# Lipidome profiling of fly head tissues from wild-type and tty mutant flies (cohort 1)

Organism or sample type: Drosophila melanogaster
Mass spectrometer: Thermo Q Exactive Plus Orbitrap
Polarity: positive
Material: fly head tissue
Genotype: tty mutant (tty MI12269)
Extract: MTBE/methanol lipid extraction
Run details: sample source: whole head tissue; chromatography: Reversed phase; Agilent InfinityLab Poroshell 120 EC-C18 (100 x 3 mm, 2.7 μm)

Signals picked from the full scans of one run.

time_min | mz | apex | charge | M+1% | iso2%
12.21 | 569.361 | 7.6e4 | - | - | -
12.21 | 359.294 | 7.4e4 | - | - | -
12.21 | 395.388 | 6.2e4 | - | - | -
12.22 | 831.499 | 4.5e5 | - | - | -
12.22 | 790.522 | 2.5e5 | 1 | 47 | -
12.22 | 607.481 | 1.7e5 | - | - | -
12.22 | 699.559 | 1.3e5 | - | - | -
12.22 | 363.228 | 1.1e5 | - | - | -
12.22 | 452.429 | 9.3e4 | - | - | -
12.22 | 325.143 | 6.6e4 | - | - | -
12.22 | 629.194 | 5.1e4 | - | - | -
12.23 | 840.538 | 4.4e5 | - | - | -
12.23 | 861.637 | 2.7e5 | 1 | 35 | -
12.23 | 865.563 | 2.7e5 | - | - | -
12.23 | 329.243 | 1.2e5 | - | - | -
12.23 | 745.519 | 9.7e4 | - | - | -
12.23 | 524.475 | 8.1e4 | - | - | -
12.23 | 465.319 | 2.8e5 | - | - | -
12.23 | 847.533 | 1.9e5 | 1 | 49 | -
12.23 | 712.512 | 1.2e5 | - | - | -
12.23 | 385.331 | 1.2e5 | - | - | -
12.23 | 545.281 | 9.7e4 | - | - | -
12.23 | 708.481 | 7.7e4 | - | - | -
12.23 | 372.347 | 7.0e4 | - | - | -
12.23 | 663.478 | 6.9e4 | - | - | -
12.24 | 805.937 | 2.0e5 | 2 | 61 | -
12.24 | 832.502 | 2.0e5 | - | - | -
12.24 | 338.543 | 1.5e5 | - | - | -
12.24 | 575.551 | 1.1e5 | - | - | -
12.24 | 745.941 | 1.1e5 | - | - | -
12.24 | 747.499 | 1.0e5 | - | - | -
12.24 | 306.264 | 9.0e4 | - | - | -
12.24 | 652.457 | 8.6e4 | - | - | -
12.24 | 884.524 | 8.3e4 | - | - | -
12.24 | 304.300 | 7.4e4 | - | - | -
12.24 | 756.517 | 6.6e4 | - | - | -
12.25 | 780.671 | 2.0e5 | 1 | 59 | -
12.25 | 568.357 | 1.4e5 | - | - | -
12.25 | 862.521 | 1.1e5 | - | - | -
12.25 | 355.368 | 1.1e5 | - | - | -
12.25 | 351.325 | 9.5e4 | - | - | -
12.25 | 331.285 | 8.8e4 | - | - | -
12.25 | 779.636 | 7.8e4 | - | - | -
12.25 | 489.398 | 7.7e4 | - | - | -
12.25 | 437.446 | 7.6e4 | - | - | -
12.25 | 713.494 | 7.3e4 | - | - | -
12.26 | 704.691 | 1.3e5 | - | - | -
12.26 | 377.320 | 1.3e5 | - | - | -
12.26 | 808.514 | 1.2e5 | - | - | -
12.26 | 368.264 | 9.1e4 | - | - | -
12.27 | 726.507 | 3.0e5 | - | - | -
12.27 | 745.565 | 1.9e5 | 1 | 43 | -
12.27 | 530.442 | 1.7e5 | - | - | -
12.27 | 383.315 | 1.6e5 | - | - | -
12.27 | 662.475 | 1.4e5 | - | - | -
12.27 | 750.528 | 1.3e5 | - | - | -
12.27 | 747.536 | 1.0e5 | - | - | -
12.27 | 417.299 | 9.9e4 | - | - | -
12.27 | 541.330 | 9.4e4 | - | - | -
12.27 | 338.409 | 8.9e4 | - | - | -
12.27 | 301.141 | 8.6e4 | - | - | -
12.27 | 879.467 | 8.5e4 | - | - | -
12.27 | 420.404 | 7.4e4 | - | - | -
12.28 | 588.507 | 1.1e5 | - | - | -
12.28 | 466.322 | 8.5e4 | - | - | -
12.29 | 802.652 | 8.1e4 | - | - | -
12.29 | 885.632 | 8.0e4 | - | - | -
12.29 | 399.178 | 6.8e4 | - | - | -
12.29 | 664.491 | 3.3e5 | 1 | 46 | -
12.29 | 651.507 | 1.6e5 | - | - | -
12.29 | 668.510 | 9.5e4 | - | - | -
12.29 | 402.358 | 7.4e4 | - | - | -
12.29 | 378.295 | 7.2e4 | - | - | -
12.29 | 425.362 | 6.4e4 | - | - | -
12.29 | 342.308 | 6.1e4 | - | - | -
12.29 | 863.524 | 6.0e4 | - | - | -
12.29 | 898.492 | 5.5e4 | - | - | -
12.29 | 312.253 | 5.3e4 | - | - | -
12.29 | 468.478 | 5.1e4 | - | - | -
12.29 | 619.613 | 4.8e4 | - | - | -
12.30 | 634.444 | 4.3e5 | 1 | 40 | -
12.30 | 744.562 | 4.3e5 | - | - | -
12.30 | 488.394 | 2.7e5 | - | - | -
12.30 | 367.357 | 2.1e5 | - | - | -
12.30 | 778.632 | 1.6e5 | - | - | -
12.30 | 727.510 | 1.4e5 | - | - | -
12.30 | 698.473 | 1.2e5 | - | - | -
12.30 | 814.543 | 1.0e5 | 1 | 50 | -
12.30 | 1011.638 | 7.8e4 | - | - | -
12.30 | 516.426 | 6.8e4 | - | - | -
12.30 | 330.300 | 6.2e4 | - | - | -
12.31 | 587.551 | 1.9e5 | - | - | -
12.31 | 384.383 | 1.3e5 | - | - | -
12.31 | 723.919 | 1.2e5 | 2 | 93 | -
12.31 | 403.232 | 1.0e5 | - | - | -
12.31 | 726.923 | 7.6e4 | - | - | -
12.31 | 373.273 | 7.6e4 | - | - | -
12.31 | 337.329 | 5.7e4 | - | - | -
12.31 | 454.462 | 5.0e4 | - | - | -
12.32 | 587.503 | 2.2e5 | - | - | -
